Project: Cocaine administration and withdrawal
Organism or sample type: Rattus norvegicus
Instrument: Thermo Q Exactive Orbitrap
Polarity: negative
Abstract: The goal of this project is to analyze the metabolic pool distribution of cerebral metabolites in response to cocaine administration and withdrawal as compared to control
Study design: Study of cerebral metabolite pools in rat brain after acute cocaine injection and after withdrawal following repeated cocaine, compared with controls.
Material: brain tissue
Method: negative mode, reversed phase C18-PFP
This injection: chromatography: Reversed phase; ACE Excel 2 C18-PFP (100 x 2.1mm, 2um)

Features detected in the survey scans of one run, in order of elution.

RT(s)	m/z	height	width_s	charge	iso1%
315	181.1	6.0e3	4	-	-
315	572.4	5.9e3	1	-	-
315	293.2	3.2e4	3	-	-
315	978.5	2.6e4	2	-	-
315	497.2	2.3e4	3	-	-
315	341.3	2.1e4	2	-	-
315	420.4	1.9e4	6	-	-
315	396.3	1.5e4	3	-	-
315	461.5	1.3e4	5	-	-
315	377.2	1.1e4	3	-	-
315	938.7	1.1e4	3	-	-
315	352.4	1.1e4	3	-	-
315	535.7	1.0e4	3	-	-
315	129.0	1.0e4	2	-	-
315	865.3	9.7e3	8	-	-
315	789.5	9.0e3	2	-	-
315	880.4	7.9e3	4	-	-
315	725.5	7.3e3	4	-	-
315	669.1	6.8e3	2	-	-
315	152.1	5.8e3	5	-	-
316	952.1	3.5e4	5	-	-
316	894.9	2.8e4	8	-	-
316	415.1	2.7e4	6	-	-
316	446.4	2.2e4	5	-	-
316	115.0	1.9e4	2	-	-
316	221.2	1.6e4	2	-	-
316	897.3	1.5e4	7	-	-
316	967.8	1.4e4	1	-	-
316	393.3	1.4e4	7	-	-
316	970.3	1.2e4	4	-	-
316	981.2	1.0e4	3	-	-
316	936.2	9.8e3	3	-	-
316	451.3	7.5e3	4	-	-
316	851.5	7.3e3	6	-	-
316	852.4	6.9e3	5	-	-
316	321.1	3.0e4	3	1	27
316	630.2	2.8e4	2	-	-
316	448.5	2.4e4	3	-	-
316	631.0	1.9e4	2	-	-
316	264.3	1.8e4	2	-	-
316	868.7	1.4e4	3	-	-
316	329.4	1.3e4	4	-	-
316	832.7	1.2e4	7	-	-
316	674.0	1.2e4	4	-	-
316	728.8	1.2e4	6	-	-
316	190.2	9.1e3	2	-	-
316	612.4	8.6e3	3	-	-
316	744.1	7.7e3	3	-	-
316	753.1	6.9e3	3	-	-
316	550.5	6.7e3	2	-	-
317	309.3	3.1e4	2	-	-
317	979.1	2.2e4	4	-	-
317	383.1	1.8e4	3	-	-
317	369.1	1.3e4	2	-	-
317	323.3	1.3e4	7	-	-
317	371.3	1.2e4	7	-	-
317	379.2	1.0e4	2	-	-
317	424.6	9.1e3	3	-	-
317	461.2	9.1e3	3	-	-
317	716.6	8.8e3	5	-	-
317	811.8	8.8e3	3	-	-
317	731.0	8.8e3	2	-	-
317	909.5	7.3e3	3	-	-
317	555.2	5.8e3	6	-	-
317	607.0	3.6e4	2	1	34
317	287.2	3.5e4	2	1	18
317	958.2	2.5e4	3	1	84
317	269.3	2.4e4	2	-	-
317	543.3	2.4e4	2	-	-
317	860.7	1.8e4	2	-	-
317	682.2	1.6e4	3	-	-
317	405.2	1.2e4	7	-	-
317	447.4	1.2e4	3	-	-
317	960.9	1.1e4	3	-	-
317	666.2	1.1e4	3	-	-
317	624.2	9.8e3	3	1	64
317	910.0	9.7e3	3	-	-
317	499.0	8.7e3	2	-	-
317	750.7	7.7e3	4	-	-
317	542.3	3.4e4	2	-	-
317	929.4	2.0e4	2	-	-
317	973.2	1.5e4	2	-	-
317	928.3	1.3e4	1	-	-
318	421.3	3.5e4	1	1	30
318	903.3	2.1e4	4	-	-
318	977.9	1.4e4	4	-	-
318	433.4	1.3e4	1	-	-
318	367.1	1.0e4	7	-	-
318	490.4	7.5e3	3	-	-
318	823.6	6.7e3	3	-	-
318	637.4	6.7e3	4	-	-
318	982.8	6.3e3	2	-	-
318	470.3	3.0e4	1	1	48
318	896.8	1.9e4	3	-	-
318	615.3	1.7e4	1	-	-
318	651.2	9.1e3	1	-	-
318	459.4	8.8e3	2	-	-
318	883.2	8.3e3	3	-	-
318	722.1	6.2e3	4	-	-
318	667.7	5.7e3	6	-	-
318	995.0	5.5e3	3	-	-
318	951.6	3.8e4	5	-	-
318	957.4	2.9e4	8	-	-
318	479.1	2.8e4	3	-	-
318	861.3	2.7e4	8	-	-
318	481.5	2.7e4	1	-	-
318	659.1	2.5e4	2	-	-
318	699.0	1.7e4	3	-	-
318	950.1	1.3e4	4	-	-
318	747.4	9.8e3	4	-	-
318	834.8	9.7e3	3	-	-
318	159.1	9.3e3	4	-	-
318	493.4	9.1e3	3	-	-
318	335.3	7.5e3	4	-	-
318	933.1	7.3e3	3	-	-
318	713.3	7.1e3	2	-	-
318	477.4	6.4e3	3	-	-
319	583.0	3.0e4	2	1	39
319	885.8	2.7e4	4	-	-
319	899.4	2.7e4	4	-	-
319	480.5	1.6e4	3	-	-
319	389.2	1.5e4	3	-	-
319	921.8	1.3e4	4	-	-
319	674.8	1.3e4	2	-	-
319	930.4	1.2e4	4	-	-
319	836.7	9.6e3	6	-	-
319	260.3	7.4e3	3	-	-
319	721.1	6.8e3	4	-	-
319	849.4	3.4e4	4	-	-
319	662.0	3.0e4	2	-	-
319	848.3	2.9e4	3	-	-
319	577.3	2.7e4	2	-	-
319	810.6	2.5e4	4	-	-
319	634.3	2.5e4	3	-	-
319	666.6	2.4e4	2	-	-
319	649.6	2.2e4	3	-	-
319	294.3	2.1e4	2	-	-
319	925.1	1.8e4	3	-	-
319	706.1	1.6e4	3	-	-
319	852.7	1.6e4	3	-	-
319	438.5	1.3e4	2	-	-
319	356.3	1.2e4	3	-	-
319	183.2	1.1e4	2	-	-
320	945.0	3.6e4	2	-	-
320	916.2	3.1e4	3	-	-
320	921.2	3.0e4	2	-	-
320	532.3	2.5e4	4	-	-
320	184.1	2.2e4	4	-	-
320	310.3	2.1e4	2	-	-
320	685.4	2.0e4	2	-	-
320	966.3	2.0e4	5	-	-
320	527.2	1.7e4	3	-	-
320	729.5	1.6e4	3	-	-
320	334.4	1.6e4	6	-	-
320	896.5	1.3e4	2	-	-
320	733.8	1.3e4	2	-	-
320	169.2	1.2e4	4	-	-
320	851.3	1.2e4	3	-	-
320	669.9	9.9e3	2	-	-
320	695.5	6.6e3	2	-	-
320	166.1	5.5e3	7	-	-
320	561.5	3.8e4	3	1	48
320	403.2	3.6e4	2	-	-
320	895.2	3.1e4	5	-	-
320	891.1	3.1e4	3	-	-
320	962.1	3.0e4	3	-	-
320	898.3	2.4e4	4	-	-
320	157.2	2.4e4	6	-	-
320	599.6	2.3e4	2	-	-
320	89.0	2.0e4	2	-	-
320	703.0	1.8e4	4	-	-
320	185.1	1.6e4	4	-	-
320	723.1	1.5e4	2	-	-
320	630.2	1.5e4	2	-	-
320	797.9	1.5e4	2	-	-
320	113.0	1.4e4	3	-	-
320	546.4	1.3e4	2	-	-
320	942.1	1.2e4	6	-	-
320	245.3	1.1e4	3	-	-
320	804.9	1.1e4	2	-	-
320	407.3	8.4e3	6	-	-
320	909.0	8.0e3	4	-	-
320	457.3	3.2e4	2	1	40
320	600.4	3.2e4	2	-	-
320	307.3	3.0e4	1	-	-
320	610.3	2.5e4	2	-	-
320	355.3	2.2e4	3	-	-
320	378.9	2.1e4	2	-	-
320	411.3	2.0e4	4	-	-
320	959.7	1.9e4	4	-	-
320	560.8	1.9e4	2	-	-
320	427.3	1.6e4	4	-	-
320	295.3	1.6e4	3	-	-
320	851.7	1.3e4	3	-	-
320	783.8	9.0e3	4	-	-
321	511.2	3.6e4	3	1	43
321	613.4	3.0e4	2	-	-
321	293.2	3.0e4	2	-	-
321	717.6	2.7e4	3	-	-
321	665.9	2.6e4	3	-	-
321	386.6	2.6e4	3	-	-
321	987.0	2.5e4	3	-	-
321	700.5	2.5e4	3	-	-
321	658.0	2.1e4	7	-	-
321	478.2	1.9e4	2	-	-
321	922.5	1.3e4	3	-	-
321	985.1	1.3e4	4	-	-
321	709.4	1.1e4	4	-	-
321	314.8	1.1e4	4	-	-
321	612.4	3.2e4	3	-	-
321	920.4	3.0e4	2	-	-
321	642.5	3.0e4	4	-	-
321	879.2	1.7e4	3	-	-
321	952.8	1.4e4	5	-	-
322	692.3	3.1e4	1	1	61
322	271.3	2.2e4	3	-	-
322	392.6	1.7e4	5	-	-
322	699.3	1.6e4	3	-	-
322	677.2	1.2e4	3	-	-
322	931.1	1.0e4	7	-	-
322	970.2	5.9e3	4	-	-
322	287.0	3.7e4	2	-	-
322	315.4	3.2e4	3	-	-
322	121.1	1.6e4	3	-	-
322	950.3	2.9e4	2	-	-
322	662.4	2.5e4	3	-	-
322	404.5	2.0e4	2	-	-
322	796.6	1.3e4	3	-	-
322	946.5	1.0e4	5	-	-
322	905.7	1.0e4	4	-	-
323	956.7	3.7e4	10	-	-
323	580.4	3.6e4	3	-	-
323	439.3	3.6e4	2	1	28
323	661.8	3.3e4	2	-	-
323	299.3	3.2e4	1	-	-
323	171.1	3.1e4	2	-	-
323	952.4	3.1e4	2	-	-
323	789.8	3.0e4	2	-	-
323	878.7	2.8e4	3	-	-
323	489.5	2.5e4	4	-	-
323	400.2	2.1e4	5	-	-
323	756.4	2.1e4	2	-	-
323	513.4	2.0e4	3	-	-
323	786.2	2.0e4	2	-	-
323	731.4	2.0e4	4	-	-
323	670.5	1.7e4	2	-	-
323	716.4	1.7e4	3	-	-
323	134.9	1.4e4	2	-	-
323	99.1	1.3e4	3	-	-
323	697.3	1.2e4	3	-	-
323	493.5	1.0e4	3	-	-
323	421.3	9.4e3	3	-	-
323	455.4	8.5e3	4	-	-
323	748.7	3.1e4	3	-	-
323	586.0	3.1e4	5	-	-
323	524.5	2.6e4	2	-	-
323	629.4	2.4e4	2	-	-
323	912.3	2.2e4	2	-	-
323	761.9	2.2e4	3	-	-
323	727.6	2.1e4	3	-	-
323	545.3	1.8e4	4	-	-
323	433.2	1.8e4	2	-	-
323	981.8	1.7e4	5	-	-
323	357.2	1.5e4	2	-	-
323	810.0	1.2e4	3	-	-
323	668.4	1.1e4	3	-	-
323	818.7	9.8e3	3	-	-
323	225.3	9.7e3	4	-	-
323	788.5	8.3e3	3	-	-
324	717.7	3.5e4	3	-	-
324	624.8	3.1e4	2	-	-
324	836.6	2.5e4	4	-	-
324	690.5	2.4e4	2	-	-
324	922.9	2.1e4	3	1	52
324	725.3	1.9e4	2	-	-
324	472.5	1.9e4	2	-	-
324	423.1	1.7e4	3	-	-
324	980.9	1.4e4	6	-	-
324	750.3	1.4e4	3	-	-
324	491.3	1.3e4	3	-	-
324	838.5	1.3e4	2	-	-
324	742.0	1.2e4	3	-	-
324	470.6	1.2e4	3	-	-
324	391.3	1.1e4	5	-	-
324	741.4	8.3e3	3	-	-
324	295.1	7.5e3	2	-	-
324	917.3	3.6e4	5	-	-
324	377.1	3.2e4	3	-	-
324	312.1	2.8e4	3	-	-
324	633.0	2.3e4	2	-	-
324	321.3	2.2e4	8	-	-
324	229.2	1.7e4	3	-	-
324	479.5	1.6e4	4	-	-
324	399.2	1.6e4	3	-	-
324	715.6	1.5e4	3	-	-
324	882.2	1.3e4	2	-	-
324	858.5	3.7e4	4	-	-
324	571.3	3.2e4	3	-	-
324	939.3	2.9e4	3	-	-
324	914.4	2.8e4	5	-	-
324	334.5	2.3e4	3	-	-
324	414.1	2.0e4	3	-	-
324	115.1	1.8e4	4	-	-
324	496.5	1.6e4	3	-	-
324	367.5	1.5e4	1	-	-
324	185.1	1.4e4	1	-	-
324	378.2	1.4e4	2	-	-
324	364.2	1.1e4	3	-	-
324	852.5	1.0e4	1	-	-
324	484.5	9.2e3	6	-	-
324	657.6	9.1e3	4	-	-
324	109.1	6.5e3	3	-	-
325	413.2	3.4e4	2	-	-
325	459.4	3.3e4	4	1	37
325	760.6	2.8e4	4	-	-
325	848.3	2.6e4	2	-	-
325	849.6	2.6e4	3	-	-
325	870.4	2.0e4	3	-	-
325	426.8	1.9e4	1	-	-
325	664.6	1.8e4	4	-	-
325	729.8	1.8e4	3	-	-
325	915.0	8.1e3	3	-	-
325	728.5	6.2e3	3	-	-
325	382.1	2.1e4	3	-	-
325	404.3	1.6e4	1	-	-
325	435.5	1.6e4	3	-	-
325	964.9	1.4e4	3	-	-
325	911.4	1.1e4	3	-	-
325	285.4	3.3e4	5	-	-
325	353.3	3.0e4	2	-	-
325	406.6	1.7e4	3	-	-
325	709.3	1.5e4	3	-	-
325	101.1	1.3e4	3	-	-
325	982.5	9.5e3	3	-	-
326	956.0	3.8e4	5	-	-
326	410.4	3.6e4	2	-	-
326	683.6	3.5e4	2	-	-
326	850.3	2.9e4	3	-	-
326	415.1	2.9e4	3	-	-
326	538.6	2.8e4	2	-	-
326	637.8	2.8e4	3	-	-
326	317.2	2.6e4	3	-	-
326	89.0	2.5e4	2	-	-
326	983.9	2.3e4	3	-	-
326	977.5	2.2e4	3	-	-
326	572.3	1.9e4	5	-	-
326	389.0	1.9e4	5	-	-
326	650.6	1.8e4	3	-	-
326	437.4	1.4e4	2	-	-
326	449.4	1.3e4	2	-	-
326	233.2	1.1e4	5	-	-
326	978.9	3.7e4	2	-	-
326	317.4	3.5e4	3	-	-
326	702.5	3.5e4	2	-	-
326	368.6	3.1e4	3	-	-
326	795.2	3.1e4	2	-	-
326	634.5	2.1e4	3	-	-
326	974.1	1.9e4	2	-	-
326	360.3	1.9e4	3	-	-
326	773.7	1.8e4	2	-	-
326	867.2	1.5e4	2	-	-
326	651.9	1.5e4	2	-	-
327	891.0	3.7e4	4	-	-
327	992.9	3.3e4	4	1	53
327	143.1	2.0e4	2	-	-
327	842.6	1.8e4	3	-	-
327	525.4	1.8e4	4	-	-
327	693.7	1.8e4	6	-	-
327	618.4	1.6e4	2	-	-
327	249.3	1.3e4	2	-	-
327	966.4	1.2e4	3	-	-
327	968.3	1.2e4	3	-	-
327	396.4	3.3e4	3	-	-
327	299.3	2.9e4	4	-	-
327	439.2	2.7e4	2	-	-
327	342.4	2.2e4	2	-	-
327	822.8	2.1e4	5	-	-
327	374.1	2.0e4	2	-	-
327	912.6	1.9e4	4	-	-
327	519.5	1.3e4	2	-	-
327	495.5	8.5e3	3	-	-
328	347.3	3.3e4	4	-	-
328	447.6	3.1e4	2	-	-
328	415.2	2.8e4	3	-	-
328	558.2	2.4e4	3	-	-
328	840.7	2.4e4	2	-	-
328	884.6	2.2e4	5	-	-
328	869.3	1.9e4	3	-	-
328	643.6	1.7e4	4	-	-
328	951.6	1.4e4	4	-	-
328	181.0	1.3e4	3	-	-
328	250.2	1.1e4	4	-	-
328	834.6	3.8e4	4	-	-
328	602.6	3.5e4	2	-	-
328	891.4	3.1e4	2	-	-
328	129.0	2.8e4	4	-	-
328	403.4	2.8e4	5	-	-
328	719.7	2.7e4	3	-	-
328	705.7	2.6e4	3	-	-
328	395.1	2.3e4	2	-	-
